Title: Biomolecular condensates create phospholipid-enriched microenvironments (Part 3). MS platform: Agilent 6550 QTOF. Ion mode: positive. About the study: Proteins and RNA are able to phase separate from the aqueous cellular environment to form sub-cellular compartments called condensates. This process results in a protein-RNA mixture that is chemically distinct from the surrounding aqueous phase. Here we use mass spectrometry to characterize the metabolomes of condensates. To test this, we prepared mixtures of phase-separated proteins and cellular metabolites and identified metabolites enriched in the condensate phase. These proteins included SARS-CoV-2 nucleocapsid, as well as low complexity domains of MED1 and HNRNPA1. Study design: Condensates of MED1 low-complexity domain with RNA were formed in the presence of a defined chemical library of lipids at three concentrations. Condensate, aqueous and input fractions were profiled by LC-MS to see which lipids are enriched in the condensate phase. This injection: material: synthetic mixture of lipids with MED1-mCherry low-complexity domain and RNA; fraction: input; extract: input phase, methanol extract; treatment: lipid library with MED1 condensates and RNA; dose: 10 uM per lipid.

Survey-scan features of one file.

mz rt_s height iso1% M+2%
220.171 102 8.5e4 20 -
154.087 102 8.1e4 - -
456.318 102 8.0e4 - -
207.160 102 6.7e4 - -
343.260 102 6.2e4 - -
257.223 103 1.1e5 - -
59.060 103 9.0e4 - -
528.413 103 6.5e4 - -
252.110 103 6.2e4 - -
323.207 103 4.9e4 - -
293.100 104 9.8e6 11 2
315.082 104 5.5e6 10 2
331.055 104 4.6e5 12 9
235.094 104 8.6e4 12 -
324.094 104 5.8e4 - -
600.470 104 5.4e4 34 -
442.339 105 2.4e5 23 -
384.297 106 1.6e5 23 -
367.270 106 9.2e4 - -
658.510 107 1.1e5 37 -
251.189 107 4.9e4 - -
572.438 107 4.8e4 - -
309.228 108 6.1e4 - -
644.495 108 5.0e4 - -
702.536 110 5.5e4 35 -
150.989 111 4.8e4 - -
296.133 112 5.5e5 19 5
310.112 112 6.4e4 23 -
351.228 114 6.4e4 - -
255.160 115 6.8e4 24 -
307.115 115 5.9e4 - -
221.118 117 1.1e5 17 -
277.181 117 6.1e4 - -
251.238 117 5.0e4 - -
293.175 118 1.5e6 17 -
310.202 118 4.7e5 - -
237.114 118 4.4e5 16 -
325.201 118 1.1e5 28 8
250.988 118 9.1e4 - -
209.118 118 6.5e4 - -
294.202 119 2.3e5 - -
325.196 119 1.0e5 30 8
415.209 119 5.9e4 27 -
420.328 119 5.2e4 28 -
295.198 119 4.7e4 - -
773.587 120 5.9e4 62 -
310.199 121 4.6e5 - -
244.187 121 1.1e5 18 -
292.189 121 5.8e4 - -
238.141 122 4.9e4 - -
226.176 123 1.5e5 - -
148.056 124 5.9e4 - -
311.188 125 1.6e5 - -
266.207 125 7.7e4 - -
674.462 125 6.2e4 45 -
154.082 125 5.3e4 - -
792.629 126 1.0e5 59 19
208.164 126 7.2e4 - -
381.984 126 4.8e4 17 37
256.119 130 9.8e4 17 7
168.099 134 5.7e4 - -
208.168 143 2.0e5 17 -
276.267 143 1.0e5 22 -
378.239 144 8.5e4 25 -
290.283 144 5.9e4 - -
242.051 144 5.1e4 - -
568.457 145 2.1e5 34 -
248.237 145 1.6e5 19 -
262.252 145 8.6e4 20 -
503.457 145 7.9e4 35 -
540.426 146 3.8e5 34 7
250.986 146 1.4e5 - -
311.184 146 1.1e5 - -
360.362 146 1.0e5 31 -
234.221 146 9.5e4 20 -
311.199 146 8.3e4 - -
326.377 146 5.8e4 23 -
220.205 147 1.3e5 20 -
396.419 147 6.7e4 27 -
332.330 148 1.4e5 28 -
340.356 148 1.3e5 26 -
368.387 148 8.9e4 28 -
478.321 148 7.1e4 38 -
97.064 148 6.5e4 8 -
292.226 148 5.6e4 - -
312.325 149 1.6e5 24 -
206.190 149 7.8e4 - -
304.299 149 6.6e4 - -
250.143 149 6.0e4 - -
242.284 150 2.1e5 17 -
284.294 150 1.6e5 19 -
514.301 150 6.9e4 31 -
192.174 150 6.7e4 18 -
350.059 151 2.0e6 12 17
196.046 151 1.3e5 8 9
256.263 151 6.6e4 19 -
149.009 151 6.4e4 - -
209.200 151 5.5e4 - -
440.410 151 5.3e4 30 -
219.174 152 5.2e5 - -
